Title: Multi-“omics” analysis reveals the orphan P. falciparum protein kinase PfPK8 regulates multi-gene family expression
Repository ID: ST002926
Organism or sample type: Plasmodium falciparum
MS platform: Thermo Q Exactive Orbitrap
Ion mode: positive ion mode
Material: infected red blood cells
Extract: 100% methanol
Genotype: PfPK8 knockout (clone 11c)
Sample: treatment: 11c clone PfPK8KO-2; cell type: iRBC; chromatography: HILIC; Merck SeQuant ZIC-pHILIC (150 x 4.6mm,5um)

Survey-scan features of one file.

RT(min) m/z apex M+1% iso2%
14.98 468.100 4.2e5 - -
14.98 276.195 1.2e5 - -
15.00 169.058 5.6e5 - -
15.00 409.122 5.3e5 - -
15.00 412.796 4.2e5 - -
15.00 299.220 3.7e5 - -
15.00 436.746 3.5e5 - -
15.00 339.251 3.1e5 - -
15.01 293.145 9.9e5 - -
15.01 184.011 7.3e5 - -
15.01 341.764 6.5e5 - -
15.01 358.164 3.4e5 - -
15.01 102.055 3.1e5 - -
15.01 224.128 2.7e5 - -
15.01 526.373 2.3e5 - -
15.01 235.172 2.2e5 - -
15.01 351.251 1.5e5 - -
15.03 519.113 9.3e5 - -
15.03 340.303 5.5e5 - -
15.03 130.064 5.3e5 - -
15.03 331.756 5.0e5 - -
15.03 323.145 3.5e5 - -
15.03 171.076 3.3e5 - -
15.03 177.100 3.1e5 - -
15.03 244.154 2.1e5 - -
15.05 614.139 5.3e5 - -
15.05 372.269 1.9e5 - -
15.05 232.154 1.9e5 - -
15.06 276.119 3.4e5 - -
15.06 214.062 2.8e5 - -
15.06 343.306 2.3e5 - -
15.06 131.047 1.9e5 - -
15.06 124.039 1.6e5 - -
15.08 518.129 3.5e5 - -
15.08 184.004 2.5e5 - -
15.09 184.105 3.5e5 - -
15.09 349.265 3.2e5 - -
15.09 495.123 2.0e5 - -
15.09 396.114 1.9e5 - -
15.11 377.167 9.1e5 - -
15.11 444.174 5.2e5 - -
15.11 427.231 3.6e5 - -
15.11 247.166 3.5e5 - -
15.11 469.339 2.9e5 - -
15.11 100.112 2.2e5 - -
15.11 788.613 1.1e5 - -
15.13 442.185 5.1e5 - -
15.13 532.120 4.6e5 - -
15.13 231.170 3.3e5 - -
15.13 123.055 2.6e5 - -
15.13 441.343 2.1e5 - -
15.13 766.113 2.0e5 - -
15.13 115.075 1.7e5 - -
15.14 335.064 1.1e6 13 -
15.14 231.122 1.1e6 - -
15.14 296.029 9.5e5 - -
15.14 378.071 8.1e5 - -
15.14 112.050 4.8e5 - -
15.14 308.064 4.6e5 - -
15.14 133.072 4.5e5 - -
15.14 661.161 3.6e5 - -
15.14 719.204 3.2e5 - -
15.14 124.087 2.7e5 - -
15.14 421.156 2.2e5 - -
15.14 261.155 1.8e5 - -
15.14 156.091 1.7e5 - -
15.14 566.138 1.7e5 - -
15.14 329.243 1.5e5 - -
15.16 361.183 8.7e5 23 -
15.16 411.056 2.9e5 - -
15.16 323.120 2.7e5 - -
15.16 386.112 2.2e5 - -
15.16 453.054 2.2e5 - -
15.16 340.294 2.1e5 - -
15.16 235.689 1.9e5 - -
15.16 779.118 1.9e5 - -
15.16 302.565 1.7e5 - -
15.16 482.111 1.7e5 - -
15.17 184.056 1.2e6 - -
15.17 110.071 3.2e5 - -
15.17 157.074 1.7e5 - -
15.17 509.093 1.7e5 - -
15.17 349.766 1.3e5 - -
15.19 116.034 5.2e5 - -
15.19 461.188 2.6e5 - -
15.19 213.048 2.2e5 - -
15.21 231.128 9.1e5 - -
15.21 481.108 7.8e5 - -
15.21 363.151 6.6e5 - -
15.21 340.216 5.5e5 - -
15.21 579.145 5.3e5 24 -
15.21 133.050 4.3e5 - -
15.21 87.055 3.8e5 - -
15.21 360.060 2.8e5 - -
15.21 156.063 2.4e5 - -
15.21 371.036 2.4e5 - -
15.21 172.170 2.3e5 - -
15.21 453.276 2.0e5 - -
15.21 379.075 1.8e5 - -
15.21 264.040 1.8e5 - -
